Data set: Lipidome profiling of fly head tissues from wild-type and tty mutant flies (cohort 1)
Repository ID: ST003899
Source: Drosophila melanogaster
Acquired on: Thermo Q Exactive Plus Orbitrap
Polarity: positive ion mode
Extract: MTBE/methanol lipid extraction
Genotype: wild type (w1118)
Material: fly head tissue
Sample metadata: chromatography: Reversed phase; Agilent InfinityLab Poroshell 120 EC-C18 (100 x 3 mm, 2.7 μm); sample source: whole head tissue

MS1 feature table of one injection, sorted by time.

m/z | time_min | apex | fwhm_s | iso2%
602.523 | 13.61 | 5.1e5 | 11 | -
465.430 | 13.61 | 3.1e5 | 9 | -
568.457 | 13.61 | 2.5e5 | 6 | -
712.544 | 13.61 | 2.0e5 | 6 | -
845.664 | 13.62 | 1.9e5 | 6 | -
405.409 | 13.62 | 1.4e5 | 2 | -
798.600 | 13.63 | 6.4e5 | 12 | -
671.548 | 13.63 | 3.6e5 | 7 | -
548.522 | 13.63 | 2.4e5 | 6 | -
776.663 | 13.63 | 2.2e5 | 5 | -
693.572 | 13.63 | 2.8e5 | 6 | -
759.920 | 13.63 | 1.9e5 | 9 | -
548.528 | 13.63 | 1.8e5 | 10 | -
829.643 | 13.64 | 5.6e5 | 12 | -
602.507 | 13.64 | 3.2e5 | 11 | -
741.896 | 13.64 | 1.5e5 | 7 | -
388.342 | 13.64 | 1.5e5 | 9 | -
701.574 | 13.64 | 1.1e5 | 4 | -
746.614 | 13.65 | 5.5e5 | 8 | -
601.487 | 13.65 | 2.4e5 | 6 | -
818.590 | 13.65 | 2.3e5 | 10 | -
711.542 | 13.66 | 5.2e5 | 7 | -
443.273 | 13.67 | 4.1e5 | 11 | -
861.705 | 13.67 | 3.4e5 | 10 | -
830.646 | 13.67 | 3.1e5 | 13 | -
790.679 | 13.67 | 2.6e5 | 7 | -
766.526 | 13.67 | 2.4e5 | 8 | -
533.488 | 13.67 | 2.2e5 | 9 | -
337.274 | 13.67 | 2.1e5 | 9 | -
847.690 | 13.67 | 2.0e5 | 8 | -
701.559 | 13.68 | 6.2e5 | 10 | -
677.531 | 13.68 | 3.1e5 | 10 | -
548.515 | 13.68 | 3.0e5 | 11 | -
535.433 | 13.68 | 2.3e5 | 8 | -
747.618 | 13.69 | 3.4e5 | 7 | -
551.632 | 13.69 | 1.6e5 | 8 | -
577.485 | 13.69 | 1.4e5 | 4 | -
577.492 | 13.70 | 6.1e5 | 3 | -
714.543 | 13.70 | 5.9e5 | 11 | -
420.319 | 13.70 | 1.2e5 | 7 | -
533.884 | 13.70 | 1.1e5 | 5 | -
514.455 | 13.70 | 4.8e5 | 8 | -
459.424 | 13.70 | 2.5e5 | 11 | -
769.556 | 13.70 | 1.7e5 | 8 | -
600.556 | 13.70 | 1.5e5 | 10 | -
539.350 | 13.70 | 1.3e5 | 5 | -
562.520 | 13.72 | 3.0e5 | 12 | -
497.447 | 13.73 | 3.8e5 | 5 | -
578.499 | 13.73 | 3.1e5 | 5 | -
717.931 | 13.73 | 1.5e5 | 8 | -
325.195 | 13.73 | 1.4e5 | 7 | -
761.257 | 13.73 | 1.4e5 | 8 | -
707.542 | 13.74 | 5.5e5 | 13 | -
704.550 | 13.74 | 4.0e5 | 11 | -
768.554 | 13.74 | 2.7e5 | 8 | -
712.545 | 13.74 | 2.0e5 | 3 | -
337.346 | 13.74 | 1.8e5 | 9 | -
339.345 | 13.74 | 1.2e5 | 5 | -
625.624 | 13.74 | 1.1e5 | 4 | -
540.526 | 13.75 | 3.6e5 | 10 | -
715.548 | 13.75 | 3.1e5 | 10 | -
576.483 | 13.75 | 1.5e5 | 6 | -
721.645 | 13.76 | 1.6e5 | 15 | -
525.452 | 13.76 | 9.1e4 | 4 | -
708.545 | 13.76 | 2.0e5 | 12 | -
604.517 | 13.77 | 1.3e5 | 3 | -
751.594 | 13.78 | 1.7e5 | 13 | -
614.180 | 13.78 | 1.6e5 | 8 | -
808.582 | 13.79 | 4.1e5 | 11 | -
719.152 | 13.79 | 1.9e5 | 11 | -
675.545 | 13.79 | 1.2e5 | 5 | -
329.005 | 13.79 | 1.1e5 | 4 | -
606.509 | 13.80 | 6.3e5 | 9 | -
550.218 | 13.80 | 3.8e5 | 6 | -
777.610 | 13.80 | 2.7e5 | 15 | -
771.609 | 13.81 | 4.9e5 | 9 | -
798.607 | 13.81 | 3.9e5 | 7 | -
539.467 | 13.82 | 5.9e5 | 12 | -
605.526 | 13.82 | 1.4e5 | 9 | -
717.918 | 13.82 | 1.1e5 | 7 | -
559.503 | 13.82 | 1.4e5 | 8 | -
312.261 | 13.83 | 3.2e5 | 13 | -
887.722 | 13.83 | 2.0e5 | 9 | -
745.198 | 13.83 | 1.5e5 | 11 | -
540.535 | 13.84 | 6.3e5 | 9 | -
510.460 | 13.84 | 1.6e5 | 9 | -
527.467 | 13.84 | 1.4e5 | 9 | -
603.509 | 13.85 | 4.4e5 | 6 | -
594.509 | 13.85 | 3.4e5 | 15 | -
397.383 | 13.85 | 1.8e5 | 9 | -
585.565 | 13.85 | 1.3e5 | 12 | -
604.538 | 13.86 | 5.8e5 | 14 | -
705.582 | 13.86 | 3.8e5 | 8 | -
587.509 | 13.86 | 1.8e5 | 7 | -
566.486 | 13.86 | 1.8e5 | 9 | -
561.449 | 13.86 | 1.3e5 | 10 | -
509.457 | 13.87 | 3.6e5 | 10 | -
768.541 | 13.87 | 1.6e5 | 9 | -
772.612 | 13.87 | 1.5e5 | 8 | -
463.346 | 13.87 | 1.4e5 | 10 | -
604.510 | 13.88 | 1.7e5 | 5 | -
558.473 | 13.89 | 2.9e5 | 6 | -
583.549 | 13.89 | 2.5e5 | 11 | -
720.590 | 13.89 | 2.3e5 | 6 | -
831.659 | 13.89 | 6.8e5 | 13 | -
547.472 | 13.89 | 5.3e5 | 12 | -
565.483 | 13.89 | 2.5e5 | 11 | -
553.539 | 13.89 | 2.5e5 | 5 | -
754.537 | 13.89 | 1.4e5 | 3 | -
584.561 | 13.90 | 2.8e5 | 15 | -
814.623 | 13.90 | 1.7e5 | 9 | -
565.539 | 13.90 | 1.4e5 | 9 | -
601.499 | 13.90 | 1.3e5 | 7 | -
442.462 | 13.90 | 1.0e5 | 4 | -
537.536 | 13.91 | 5.6e5 | 9 | -
830.683 | 13.91 | 5.4e5 | 11 | -
816.667 | 13.91 | 3.5e5 | 10 | -
632.525 | 13.92 | 4.9e5 | 11 | -
552.535 | 13.92 | 4.2e5 | 9 | -
587.518 | 13.92 | 3.8e5 | 7 | -
604.523 | 13.92 | 3.5e5 | 3 | -
847.681 | 13.92 | 1.7e5 | 9 | -
736.609 | 13.92 | 1.7e5 | 11 | -
652.587 | 13.92 | 1.2e5 | 6 | -
727.932 | 13.92 | 1.1e5 | 10 | -
314.277 | 13.92 | 1.1e5 | 5 | -
729.180 | 13.92 | 9.5e4 | 7 | -
813.619 | 13.93 | 4.8e5 | 13 | -
564.535 | 13.93 | 2.8e5 | 9 | -
610.541 | 13.93 | 2.2e5 | 8 | -
743.905 | 13.93 | 1.2e5 | 12 | -
747.608 | 13.94 | 5.3e5 | 8 | -
603.522 | 13.94 | 4.2e5 | 3 | -
596.489 | 13.94 | 3.5e5 | 9 | -
587.527 | 13.94 | 3.0e5 | 5 | -
416.446 | 13.94 | 2.3e5 | 13 | -
541.539 | 13.94 | 2.1e5 | 5 | -
831.685 | 13.94 | 1.9e5 | 6 | -
587.465 | 13.94 | 1.7e5 | 3 | -
529.464 | 13.94 | 1.5e5 | 8 | -
337.274 | 13.95 | 2.9e5 | 12 | -
548.531 | 13.95 | 2.1e5 | 6 | -
588.516 | 13.95 | 1.9e5 | 7 | -
609.471 | 13.95 | 1.9e5 | 8 | -
608.561 | 13.95 | 1.5e5 | 4 | -
717.563 | 13.95 | 3.7e5 | 5 | -
588.543 | 13.96 | 5.3e5 | 11 | -
679.546 | 13.96 | 5.0e5 | 11 | -
788.544 | 13.96 | 3.5e5 | 7 | -
344.157 | 13.96 | 1.3e5 | 11 | -
815.664 | 13.97 | 5.5e5 | 11 | -
751.544 | 13.97 | 5.5e5 | 11 | -
603.507 | 13.97 | 2.3e5 | 4 | -
548.476 | 13.97 | 2.2e5 | 13 | -
705.590 | 13.97 | 2.2e5 | 5 | -
604.509 | 13.97 | 1.8e5 | 5 | -
500.371 | 13.97 | 8.6e4 | 5 | -
746.604 | 13.98 | 6.8e5 | 11 | -
547.528 | 13.98 | 6.7e5 | 10 | -
702.507 | 13.98 | 1.0e5 | 4 | -
605.525 | 13.98 | 9.5e4 | 4 | -
801.620 | 13.99 | 5.3e5 | 13 | -
608.468 | 13.99 | 3.5e5 | 9 | -
707.568 | 13.99 | 3.5e5 | 9 | -
572.516 | 13.99 | 3.1e5 | 9 | -
535.473 | 13.99 | 3.0e5 | 12 | -
755.578 | 13.99 | 2.0e5 | 10 | -
553.483 | 13.99 | 1.7e5 | 5 | -
534.524 | 13.99 | 1.3e5 | 6 | -
798.645 | 13.99 | 1.3e5 | 7 | -
802.599 | 13.99 | 1.0e5 | 4 | -
1002.752 | 13.99 | 9.2e4 | 6 | -
791.662 | 13.99 | 8.2e4 | 4 | -
576.571 | 14.01 | 2.4e5 | 7 | -
563.540 | 14.01 | 1.8e5 | 8 | -
739.572 | 14.01 | 1.7e5 | 15 | -
805.679 | 14.01 | 1.3e5 | 7 | -
590.550 | 14.01 | 1.1e5 | 5 | -
472.436 | 14.01 | 7.1e4 | 4 | -
688.198 | 14.02 | 3.0e5 | 10 | -
681.484 | 14.02 | 5.7e5 | 10 | -
810.599 | 14.02 | 2.0e5 | 12 | -
708.511 | 14.02 | 1.8e5 | 16 | -
627.234 | 14.02 | 1.0e5 | 7 | -
642.567 | 14.02 | 9.9e4 | 3 | -
356.279 | 14.02 | 8.2e4 | 4 | -
528.513 | 14.02 | 7.5e4 | 2 | -
774.645 | 14.03 | 1.3e5 | 7 | -
738.624 | 14.03 | 1.2e5 | 7 | -
563.517 | 14.04 | 1.3e5 | 6 | -
338.277 | 14.04 | 6.1e4 | 3 | -
751.561 | 14.05 | 6.6e5 | 8 | -
691.564 | 14.05 | 2.9e5 | 6 | -
579.535 | 14.05 | 1.3e5 | 6 | -
778.623 | 14.05 | 1.1e5 | 6 | -
451.451 | 14.05 | 9.3e4 | 3 | -
492.405 | 14.05 | 6.6e4 | 6 | -
624.236 | 14.06 | 6.3e5 | 10 | 30
692.559 | 14.06 | 3.1e5 | 12 | -
598.531 | 14.06 | 1.6e5 | 6 | -
811.602 | 14.06 | 1.4e5 | 4 | -
592.502 | 14.06 | 9.3e4 | 7 | -
560.516 | 14.07 | 3.0e5 | 12 | -
603.520 | 14.07 | 2.2e5 | 8 | -
743.577 | 14.07 | 1.9e5 | 11 | -
363.228 | 14.07 | 1.4e5 | 4 | -
399.347 | 14.07 | 1.0e5 | 7 | -
803.663 | 14.07 | 8.9e4 | 5 | -
434.311 | 14.07 | 8.1e4 | 4 | -
514.556 | 14.08 | 1.8e5 | 13 | -
667.671 | 14.09 | 3.1e5 | 13 | -
622.504 | 14.09 | 2.8e5 | 8 | -
591.498 | 14.09 | 1.9e5 | 10 | -
569.560 | 14.09 | 1.3e5 | 10 | -
740.575 | 14.09 | 1.1e5 | 7 | -
579.513 | 14.09 | 7.6e4 | 5 | -
653.655 | 14.10 | 3.1e5 | 11 | -
729.949 | 14.10 | 1.6e5 | 12 | -
792.628 | 14.10 | 1.6e5 | 15 | -
642.567 | 14.10 | 1.5e5 | 5 | -
605.550 | 14.11 | 4.4e5 | 12 | -
847.691 | 14.11 | 3.6e5 | 10 | -
605.536 | 14.11 | 2.4e5 | 5 | -
541.483 | 14.11 | 1.8e5 | 10 | -
731.209 | 14.11 | 1.2e5 | 14 | -
587.507 | 14.11 | 9.5e4 | 3 | -
574.555 | 14.11 | 8.1e4 | 3 | -
754.561 | 14.13 | 1.9e5 | 10 | -
1132.094 | 14.13 | 9.3e4 | 4 | -
542.478 | 14.13 | 7.5e4 | 5 | -
693.563 | 14.14 | 1.8e5 | 13 | -
623.507 | 14.14 | 1.3e5 | 10 | -
594.944 | 14.14 | 1.1e5 | 6 | -
617.514 | 14.14 | 1.1e5 | 7 | -
734.586 | 14.15 | 6.2e5 | 11 | -
589.540 | 14.15 | 3.4e5 | 4 | -
593.569 | 14.15 | 2.1e5 | 7 | -
588.532 | 14.15 | 1.6e5 | 11 | -
817.641 | 14.15 | 1.6e5 | 12 | -
550.218 | 14.15 | 8.1e4 | 3 | -
524.476 | 14.16 | 2.8e5 | 10 | -
768.532 | 14.16 | 1.1e5 | 6 | -
605.516 | 14.16 | 1.0e5 | 8 | -
592.566 | 14.17 | 3.4e5 | 13 | -
648.520 | 14.17 | 1.7e5 | 10 | -
606.537 | 14.17 | 1.4e5 | 6 | -
327.253 | 14.17 | 1.1e5 | 15 | -
606.523 | 14.17 | 1.0e5 | 8 | -
577.504 | 14.17 | 9.7e4 | 7 | -
400.254 | 14.17 | 7.3e4 | 9 | -
612.557 | 14.18 | 5.4e5 | 8 | -
654.603 | 14.18 | 3.2e5 | 11 | -
590.484 | 14.18 | 2.8e5 | 12 | -
750.580 | 14.18 | 2.5e5 | 8 | -
590.533 | 14.18 | 2.4e5 | 6 | -
560.540 | 14.18 | 2.0e5 | 10 | -
778.624 | 14.18 | 7.6e4 | 3 | -
768.552 | 14.19 | 5.7e5 | 15 | -
314.277 | 14.19 | 4.0e5 | 13 | -
833.674 | 14.19 | 2.6e5 | 5 | -
344.352 | 14.19 | 1.4e5 | 6 | -
669.622 | 14.19 | 1.1e5 | 13 | -
540.535 | 14.19 | 1.1e5 | 6 | -
532.485 | 14.19 | 7.8e4 | 3 | -
902.721 | 14.20 | 1.5e5 | 8 | -
548.339 | 14.20 | 1.3e5 | 9 | -
570.573 | 14.20 | 1.2e5 | 9 | -
561.488 | 14.20 | 1.2e5 | 20 | -
591.441 | 14.20 | 1.1e5 | 5 | -
496.472 | 14.20 | 9.1e4 | 11 | -
803.635 | 14.21 | 2.3e5 | 11 | -
589.531 | 14.21 | 2.2e5 | 6 | -
655.608 | 14.21 | 1.9e5 | 8 | -
569.505 | 14.21 | 1.4e5 | 9 | -
590.549 | 14.21 | 1.4e5 | 9 | -
573.529 | 14.21 | 4.9e5 | 11 | -
668.583 | 14.21 | 1.9e5 | 9 | -
819.658 | 14.21 | 1.2e5 | 18 | -
579.516 | 14.21 | 6.4e4 | 6 | -
748.620 | 14.22 | 4.9e5 | 10 | -
642.409 | 14.22 | 4.1e5 | 11 | -
579.499 | 14.22 | 1.8e5 | 14 | -
688.491 | 14.22 | 1.4e5 | 8 | -
754.618 | 14.22 | 1.4e5 | 7 | -
614.563 | 14.22 | 1.2e5 | 5 | -
696.578 | 14.22 | 1.1e5 | 5 | -
467.410 | 14.22 | 9.0e4 | 7 | -
520.436 | 14.22 | 6.6e4 | 10 | -
802.632 | 14.23 | 4.6e5 | 13 | -
377.320 | 14.23 | 3.3e5 | 9 | -
788.544 | 14.23 | 2.6e5 | 8 | -
691.564 | 14.23 | 2.4e5 | 13 | -
429.258 | 14.23 | 1.3e5 | 9 | -
716.580 | 14.23 | 1.2e5 | 10 | -
587.507 | 14.23 | 1.2e5 | 14 | -
399.347 | 14.23 | 7.6e4 | 13 | -
679.547 | 14.23 | 6.3e4 | 3 | -
568.502 | 14.24 | 6.8e5 | 10 | -
547.336 | 14.24 | 3.0e5 | 12 | -
643.413 | 14.24 | 2.9e5 | 9 | -
743.606 | 14.24 | 2.4e5 | 19 | -
605.454 | 14.24 | 1.6e5 | 9 | -
605.524 | 14.24 | 1.5e5 | 5 | -
636.520 | 14.24 | 1.3e5 | 6 | -
440.483 | 14.24 | 1.2e5 | 9 | -
545.497 | 14.24 | 9.8e4 | 5 | -
539.523 | 14.24 | 9.2e4 | 7 | -
980.768 | 14.24 | 8.7e4 | 7 | -
656.582 | 14.24 | 8.5e4 | 6 | -
609.470 | 14.24 | 6.9e4 | 4 | -
589.539 | 14.25 | 1.8e5 | 7 | -
341.305 | 14.25 | 7.6e4 | 7 | -
582.519 | 14.25 | 6.8e4 | 4 | -
594.517 | 14.26 | 2.7e5 | 9 | -
858.714 | 14.26 | 1.1e5 | 9 | -
615.547 | 14.26 | 1.1e5 | 5 | -
791.562 | 14.26 | 9.5e4 | 10 | -
555.499 | 14.26 | 9.0e4 | 3 | -
840.648 | 14.26 | 8.3e4 | 9 | -
551.632 | 14.26 | 7.7e4 | 8 | -
570.473 | 14.26 | 6.5e4 | 6 | -
361.184 | 14.26 | 6.0e4 | 4 | -
638.572 | 14.27 | 4.9e5 | 8 | -
623.544 | 14.27 | 3.5e5 | 10 | -
749.623 | 14.27 | 2.7e5 | 9 | -
378.323 | 14.27 | 1.4e5 | 11 | -
368.264 | 14.27 | 1.3e5 | 20 | -
589.543 | 14.27 | 1.2e5 | 4 | -
831.659 | 14.27 | 9.3e4 | 10 | -
1182.990 | 14.27 | 9.0e4 | 3 | -
479.482 | 14.27 | 8.6e4 | 4 | -
640.588 | 14.27 | 7.4e4 | 3 | -
680.618 | 14.27 | 2.6e5 | 10 | -
537.488 | 14.27 | 2.0e5 | 12 | -
779.575 | 14.27 | 2.0e5 | 11 | -
615.571 | 14.27 | 1.6e5 | 6 | -
590.539 | 14.27 | 1.5e5 | 6 | -
668.546 | 14.27 | 1.3e5 | 13 | -
666.687 | 14.27 | 1.2e5 | 10 | -
714.588 | 14.27 | 1.0e5 | 14 | -
353.378 | 14.27 | 9.3e4 | 4 | -
682.599 | 14.27 | 8.7e4 | 11 | -
759.598 | 14.28 | 5.4e5 | 8 | -
576.507 | 14.28 | 4.5e5 | 11 | -
857.710 | 14.28 | 1.4e5 | 13 | -
666.604 | 14.28 | 1.1e5 | 12 | -
544.457 | 14.28 | 8.0e4 | 6 | -
795.569 | 14.28 | 7.3e4 | 4 | -
337.274 | 14.29 | 5.6e5 | 13 | -
708.581 | 14.29 | 4.0e5 | 12 | -
668.619 | 14.29 | 2.3e5 | 15 | -
652.552 | 14.29 | 2.0e5 | 8 | -
591.548 | 14.29 | 1.7e5 | 15 | -
353.269 | 14.29 | 1.3e5 | 11 | -
601.550 | 14.29 | 1.1e5 | 11 | -
407.283 | 14.29 | 8.9e4 | 19 | -
775.640 | 14.30 | 2.5e5 | 10 | -
829.654 | 14.30 | 1.5e5 | 7 | -
703.547 | 14.30 | 1.5e5 | 8 | -
416.373 | 14.30 | 1.3e5 | 4 | -
694.562 | 14.30 | 1.3e5 | 7 | -
694.635 | 14.30 | 1.2e5 | 7 | -
536.166 | 14.30 | 1.2e5 | 18 | -
615.554 | 14.30 | 1.0e5 | 4 | -
605.514 | 14.30 | 9.7e4 | 4 | -
781.638 | 14.30 | 7.4e4 | 3 | -
566.569 | 14.31 | 3.9e5 | 10 | -
590.548 | 14.31 | 7.8e4 | 7 | -
699.597 | 14.31 | 6.8e4 | 3 | -
720.544 | 14.32 | 5.6e5 | 26 | -
581.514 | 14.32 | 3.1e5 | 10 | -
694.598 | 14.32 | 2.1e5 | 6 | -
629.476 | 14.32 | 1.4e5 | 12 | -
681.622 | 14.32 | 1.2e5 | 10 | -
591.571 | 14.33 | 4.1e5 | 9 | -
613.549 | 14.33 | 3.9e5 | 10 | -
327.289 | 14.33 | 2.9e5 | 11 | -
586.505 | 14.33 | 2.7e5 | 12 | -
828.650 | 14.33 | 2.7e5 | 8 | -
819.695 | 14.33 | 2.6e5 | 5 | -
562.556 | 14.33 | 2.2e5 | 10 | -
843.695 | 14.33 | 1.6e5 | 9 | -
652.672 | 14.33 | 1.5e5 | 3 | -
591.558 | 14.33 | 1.5e5 | 2 | -
570.547 | 14.33 | 1.3e5 | 8 | -
604.578 | 14.33 | 1.2e5 | 7 | -
550.217 | 14.33 | 7.3e4 | 4 | -
755.622 | 14.33 | 7.3e4 | 7 | -
745.621 | 14.33 | 6.9e5 | 11 | -
672.520 | 14.33 | 6.6e5 | 10 | -
593.514 | 14.33 | 5.3e5 | 10 | -
563.504 | 14.33 | 5.0e5 | 10 | -
774.637 | 14.33 | 4.3e5 | 12 | -
833.711 | 14.33 | 3.7e5 | 10 | 25
444.478 | 14.33 | 3.7e5 | 9 | -
641.511 | 14.33 | 3.5e5 | 11 | -
778.572 | 14.33 | 2.8e5 | 13 | -
304.248 | 14.33 | 2.6e5 | 69 | -
798.600 | 14.33 | 2.2e5 | 7 | -
603.496 | 14.33 | 2.2e5 | 8 | -
